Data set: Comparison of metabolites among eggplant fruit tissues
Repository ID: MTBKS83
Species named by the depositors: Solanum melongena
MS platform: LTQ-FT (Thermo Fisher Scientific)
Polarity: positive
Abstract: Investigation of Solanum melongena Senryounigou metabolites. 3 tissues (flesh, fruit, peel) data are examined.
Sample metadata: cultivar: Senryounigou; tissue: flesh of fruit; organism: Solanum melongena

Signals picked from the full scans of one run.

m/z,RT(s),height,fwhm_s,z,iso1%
569.827,3229,3.9e2,40,-,-
282.277,3232,2.5e3,31,-,-
680.481,3232,9.9e2,55,-,-
1039.489,3235,8.7e2,58,-,-
1134.711,3235,8.2e2,34,-,-
897.659,3235,5.8e2,78,-,-
764.538,3238,1.5e3,61,-,-
540.613,3238,8.2e2,26,3,72
282.268,3238,5.7e2,17,-,-
1040.480,3241,1.2e3,26,1,59
376.019,3241,8.5e2,28,-,-
282.282,3244,2.2e3,20,-,-
1125.711,3244,1.9e3,99,-,-
1038.484,3244,1.5e3,61,-,-
282.285,3244,1.3e3,20,-,-
1120.751,3244,9.8e2,23,-,-
282.271,3244,8.9e2,14,-,-
282.268,3244,8.7e2,11,-,-
380.025,3244,5.5e2,120,-,-
897.682,3244,5.4e2,43,-,-
694.496,3247,1.7e3,67,1,63
899.635,3247,1.1e3,84,-,-
1124.478,3247,4.8e2,70,-,-
379.029,3247,3.3e2,17,-,-
1139.783,3249,7.7e2,26,-,-
988.737,3249,7.5e2,14,-,-
1109.662,3249,7.1e2,14,-,-
282.288,3249,6.1e2,20,-,-
236.179,3249,5.7e2,55,-,-
1123.404,3249,5.1e2,73,-,-
1134.797,3249,4.5e2,32,-,-
378.038,3255,1.2e3,20,-,-
561.800,3255,6.0e2,40,-,-
1102.718,3258,2.2e3,34,-,-
1118.554,3258,4.3e2,35,-,-
897.575,3261,6.4e2,99,-,-
873.556,3261,6.4e2,79,-,-
376.053,3261,5.1e2,26,-,-
1125.791,3261,4.3e2,50,-,-
610.296,3264,4.1e2,29,-,-
